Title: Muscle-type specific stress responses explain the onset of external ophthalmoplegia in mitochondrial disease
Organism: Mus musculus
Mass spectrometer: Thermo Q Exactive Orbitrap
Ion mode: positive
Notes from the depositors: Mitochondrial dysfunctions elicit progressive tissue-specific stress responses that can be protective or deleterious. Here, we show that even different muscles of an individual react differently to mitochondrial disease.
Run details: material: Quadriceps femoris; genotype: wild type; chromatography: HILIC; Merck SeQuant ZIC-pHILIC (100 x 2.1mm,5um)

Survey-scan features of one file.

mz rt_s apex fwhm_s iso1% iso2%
83.060 4 5.3e6 6 - -
83.060 6 3.6e6 7 - -
64.016 11 3.3e6 6 - -
64.016 15 4.0e6 8 - -
74.096 17 1.0e7 25 - -
62.982 18 5.9e6 14 - -
83.060 18 4.4e6 12 - -
64.016 23 3.6e6 5 - -
62.982 25 5.7e6 5 - -
62.982 28 6.2e6 7 - -
83.060 28 4.1e6 9 - -
64.016 34 3.6e6 7 - -
128.953 36 2.5e7 21 - -
64.016 36 4.7e6 5 - -
64.016 43 4.8e6 19 - -
83.060 43 4.4e6 11 - -
62.982 54 7.7e6 25 - -
128.953 56 2.8e7 7 - -
168.946 56 9.8e6 29 - -
64.016 57 4.4e6 6 - -
74.096 60 4.4e6 8 - -
62.982 63 8.8e6 11 - -
64.016 63 5.7e6 8 - -
83.060 63 4.9e6 19 - -
62.982 66 8.8e6 6 - -
74.097 66 4.1e6 8 - -
62.982 68 7.6e6 6 - -
64.016 73 5.2e6 7 - -
168.946 76 7.5e6 5 - -
64.016 76 5.2e6 5 - -
128.954 78 3.5e7 9 - -
62.982 78 7.6e6 6 - -
83.060 79 4.4e6 15 - -
74.097 79 3.9e6 7 - -
168.946 80 1.3e7 13 1 1
62.982 80 9.3e6 6 - -
234.918 80 7.6e6 44 2 -
274.910 80 4.7e6 44 - -
62.982 91 7.9e6 7 - -
128.954 92 3.7e7 12 1 -
64.016 92 5.7e6 8 - -
168.946 95 1.1e7 14 - -
62.982 97 9.1e6 27 - -
62.982 99 9.0e6 5 - -
638.337 107 3.2e6 12 - -
300.199 108 9.0e6 16 31 -
384.772 112 5.3e6 13 42 -
301.212 112 4.9e6 12 17 -
599.391 112 3.5e6 12 32 8
355.369 112 3.4e6 17 27 -
338.342 113 6.5e7 16 24 3
321.240 113 1.4e7 14 17 -
675.677 113 6.7e6 12 44 13
299.258 114 4.4e7 12 19 2
316.285 114 1.8e7 12 21 3
64.016 114 1.6e7 51 2 -
454.292 114 6.3e6 15 27 6
281.248 115 6.7e6 14 19 -
330.264 115 6.6e6 12 19 -
293.209 115 4.6e6 13 16 -
336.326 115 4.0e6 15 - -
335.220 115 3.0e6 13 14 -
243.183 116 3.3e7 23 - -
271.227 116 1.5e7 10 16 -
295.227 116 8.1e6 13 16 -
297.243 116 8.1e6 13 20 4
313.238 116 6.7e6 12 20 -
288.254 116 4.5e6 15 18 -
348.311 116 3.4e6 15 20 7
253.216 116 3.2e6 12 14 -
313.274 116 3.0e6 16 20 11
485.359 118 5.1e6 19 - -
353.266 118 3.1e6 19 - -
258.243 121 3.3e6 15 17 -
404.207 122 6.3e7 16 23 3
387.180 122 3.3e7 16 22 3
163.112 122 2.2e7 15 - -
409.162 123 5.9e6 16 25 -
316.212 125 2.6e7 15 16 2
243.685 125 8.6e6 23 - -
432.238 125 5.3e6 19 25 -
301.249 125 3.2e6 15 20 -
251.128 126 6.7e6 9 13 -
233.117 127 3.2e6 13 14 -
228.196 128 6.7e6 15 16 -
235.133 128 3.7e6 14 17 -
204.123 128 3.1e6 10 - -
163.112 129 4.4e7 13 12 -
251.185 129 4.5e6 12 16 -
268.191 129 3.6e6 15 17 -
202.180 129 3.6e6 13 - -
128.954 130 2.5e7 13 - -
277.141 130 9.1e6 13 15 -
217.107 130 4.9e6 13 13 -
244.191 133 8.4e6 9 15 -
226.180 133 4.5e6 10 13 -
266.173 133 3.3e6 9 - -
432.280 133 3.2e6 12 - -
234.134 133 3.1e6 13 - -
274.201 134 7.3e6 13 15 -
207.138 134 6.1e6 13 15 -
290.269 135 3.0e7 15 18 2
128.954 136 3.2e7 5 - -
388.254 136 4.6e6 10 15 -
174.149 140 5.4e7 10 10 -
344.228 140 7.5e6 8 20 -
193.144 140 5.7e6 9 9 -
172.133 140 5.0e6 13 10 8
262.238 141 5.4e7 10 15 1
167.118 141 3.9e7 9 10 -
300.202 142 1.8e7 8 13 -
274.274 142 7.2e6 13 19 -
166.123 142 6.4e6 10 14 60
302.196 143 6.4e7 7 16 2
128.954 143 4.6e7 10 - -
156.138 143 3.0e7 8 9 -
62.982 143 1.5e7 22 - -
83.060 143 8.3e6 33 5 4
283.175 143 6.5e6 7 14 -
82.053 143 3.8e6 28 - -
106.972 143 3.5e6 29 - -
158.118 143 3.0e6 9 - -
114.066 143 3.0e6 31 - -
216.196 144 1.5e7 9 13 -
246.243 144 1.2e7 16 16 -
176.092 144 4.2e6 6 - -
402.233 144 4.0e6 6 18 -
234.206 146 1.1e8 7 12 1
239.149 146 4.1e7 5 11 2
256.175 146 3.1e7 5 10 -
261.131 146 9.6e6 6 10 -
176.074 146 6.2e6 6 - -
192.160 147 1.3e8 7 10 -
195.123 147 7.5e7 6 8 1
142.123 147 2.1e7 8 8 -
212.149 147 9.3e6 6 9 3
232.191 147 5.9e6 12 14 -
314.181 147 5.8e6 6 - -
358.207 147 4.8e6 5 14 -
270.155 147 3.8e6 6 - -
233.150 148 5.9e7 7 9 1
217.105 148 1.4e7 6 9 -
266.152 148 1.2e7 6 11 -
260.186 148 6.4e6 6 13 -
162.058 148 6.2e6 5 7 -
229.155 148 5.0e6 6 14 -
114.091 149 4.1e6 5 7 -
212.095 154 6.9e6 34 7 -
128.953 155 6.0e7 9 - -
218.211 155 1.8e7 23 12 1
246.170 155 5.9e6 13 13 -
114.091 155 4.8e6 9 - -
171.113 155 3.8e6 36 8 -
173.078 155 3.1e6 14 8 -
62.982 156 1.3e7 4 - -
151.097 156 4.9e6 16 - -
64.016 161 1.0e7 7 - -
74.096 162 4.6e6 19 5 -
83.060 162 4.2e6 12 - -
181.026 163 4.0e7 15 5 1
198.053 163 2.5e7 15 6 1
222.053 163 1.3e7 15 8 -
184.170 163 3.2e6 20 - -
226.084 163 3.1e6 14 7 -
128.953 164 6.8e7 28 1 1
168.946 164 1.6e7 59 1 -
234.918 164 1.1e7 69 - -
274.910 164 7.3e6 69 - -
220.118 168 9.7e6 11 9 1
296.918 169 3.4e6 69 - -
62.982 170 1.5e7 20 - -
232.154 170 8.1e6 12 11 -
118.086 170 4.3e6 29 - -
64.016 171 1.0e7 14 - -
118.086 177 3.9e6 5 - -
123.055 180 1.1e8 9 - -
62.982 182 1.1e7 6 - -
64.016 182 7.0e6 9 - -
118.086 183 3.2e6 9 6 -
62.982 184 1.5e7 18 - -
124.059 190 1.1e7 21 - -
83.060 194 4.9e6 7 - -
128.953 197 4.5e7 7 - -
123.055 198 1.7e8 21 - -
83.060 198 5.2e6 9 - -
123.055 205 1.6e8 8 - -
62.982 206 8.8e6 14 - -
83.060 212 4.8e6 5 - -
168.946 213 7.6e6 11 - -
83.060 217 4.7e6 6 - -
302.196 219 2.1e7 7 17 2
246.206 221 3.3e6 13 19 -
83.060 222 5.4e6 16 - -
202.180 223 1.3e9 6 12 1
69.045 223 2.7e7 3 11 -
229.155 223 9.0e6 6 12 -
314.181 223 5.7e6 5 - -
298.097 223 5.2e6 6 - -
270.155 223 4.3e6 5 - -
102.091 223 4.1e6 6 - -
